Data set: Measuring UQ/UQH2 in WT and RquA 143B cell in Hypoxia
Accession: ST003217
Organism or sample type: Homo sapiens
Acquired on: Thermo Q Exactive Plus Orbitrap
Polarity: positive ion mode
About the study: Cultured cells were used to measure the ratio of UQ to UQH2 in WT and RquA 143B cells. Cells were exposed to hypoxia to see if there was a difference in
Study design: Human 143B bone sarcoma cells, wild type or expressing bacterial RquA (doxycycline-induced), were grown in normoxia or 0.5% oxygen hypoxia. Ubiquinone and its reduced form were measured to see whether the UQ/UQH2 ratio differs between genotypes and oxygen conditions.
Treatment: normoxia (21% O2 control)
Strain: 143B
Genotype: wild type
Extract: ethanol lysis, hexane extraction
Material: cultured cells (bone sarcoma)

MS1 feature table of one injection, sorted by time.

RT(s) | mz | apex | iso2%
511 | 796.514 | 2.2e5 | -
511 | 617.635 | 6.3e4 | -
511 | 919.714 | 5.0e4 | -
511 | 602.605 | 6.2e4 | -
512 | 937.824 | 1.4e5 | 24
513 | 953.793 | 2.4e5 | 32
513 | 797.515 | 1.2e5 | -
513 | 798.529 | 6.1e4 | -
513 | 932.876 | 4.2e4 | -
514 | 796.537 | 2.3e5 | -
515 | 616.643 | 1.8e5 | -
515 | 617.646 | 5.5e4 | -
516 | 796.537 | 2.0e5 | -
516 | 704.580 | 5.4e4 | -
516 | 856.572 | 4.6e4 | -
518 | 797.516 | 1.1e5 | -
518 | 616.644 | 1.9e5 | -
518 | 819.573 | 4.3e4 | -
518 | 618.648 | 7.0e4 | -
518 | 626.601 | 5.4e4 | -
519 | 814.544 | 7.0e4 | -
519 | 616.629 | 1.7e5 | -
520 | 605.545 | 6.4e4 | -
520 | 638.638 | 4.5e4 | -
520 | 927.776 | 2.3e5 | -
520 | 798.530 | 6.7e4 | -
520 | 797.516 | 1.0e5 | -
520 | 638.627 | 5.2e4 | -
520 | 626.602 | 4.6e4 | -
520 | 606.554 | 4.3e4 | -
521 | 928.780 | 1.3e5 | -
521 | 911.814 | 1.2e5 | -
521 | 796.537 | 2.3e5 | -
521 | 834.608 | 5.1e4 | -
522 | 796.514 | 2.3e5 | -
522 | 618.644 | 7.0e4 | -
522 | 704.578 | 6.1e4 | -
522 | 797.539 | 1.1e5 | -
522 | 804.571 | 9.2e4 | -
522 | 834.680 | 8.0e4 | -
522 | 670.609 | 4.4e4 | -
523 | 626.597 | 4.4e4 | -
524 | 618.649 | 5.9e4 | -
524 | 856.595 | 4.5e4 | -
524 | 834.494 | 4.2e4 | -
525 | 840.535 | 4.7e4 | -
526 | 618.645 | 6.6e4 | -
526 | 816.552 | 4.4e4 | -
526 | 796.514 | 2.7e5 | -
526 | 814.541 | 8.0e4 | -
526 | 788.505 | 5.1e4 | -
526 | 856.570 | 4.6e4 | -
526 | 704.581 | 5.5e4 | -
527 | 796.536 | 1.9e5 | -
527 | 804.573 | 6.7e4 | -
529 | 788.513 | 4.5e4 | -
529 | 618.649 | 6.1e4 | -
529 | 814.535 | 6.9e4 | -
530 | 919.711 | 4.2e4 | -
530 | 797.540 | 1.2e5 | -
530 | 804.565 | 8.2e4 | -
530 | 761.586 | 4.5e4 | -
531 | 616.642 | 2.1e5 | -
531 | 776.885 | 9.9e4 | -
531 | 618.650 | 7.2e4 | -
531 | 856.593 | 4.5e4 | -
531 | 618.641 | 6.8e4 | -
531 | 772.519 | 6.5e4 | -
531 | 802.457 | 5.6e4 | -
531 | 626.604 | 5.5e4 | -
531 | 890.507 | 4.4e4 | -
532 | 617.647 | 5.6e4 | -
532 | 797.517 | 1.4e5 | -
532 | 804.576 | 9.6e4 | -
532 | 798.532 | 6.9e4 | -
532 | 605.546 | 6.3e4 | -
532 | 709.522 | 5.2e4 | -
532 | 658.647 | 4.9e4 | -
532 | 802.480 | 4.7e4 | -
533 | 791.900 | 8.3e4 | -
533 | 618.649 | 6.4e4 | -
534 | 605.530 | 5.8e4 | -
534 | 616.629 | 1.6e5 | -
535 | 802.455 | 4.5e4 | -
535 | 798.532 | 6.1e4 | -
536 | 618.649 | 6.5e4 | -
537 | 796.514 | 2.3e5 | -
537 | 804.574 | 8.4e4 | -
537 | 895.722 | 7.1e4 | -
537 | 617.635 | 6.2e4 | -
537 | 816.557 | 4.7e4 | -
537 | 902.770 | 4.4e4 | -
537 | 802.456 | 6.0e4 | -
539 | 796.513 | 2.7e5 | -
539 | 901.777 | 7.0e4 | -
539 | 804.565 | 7.8e4 | -
539 | 638.626 | 4.7e4 | -
540 | 804.578 | 7.1e4 | -
540 | 895.721 | 6.9e4 | -
540 | 856.594 | 4.4e4 | -
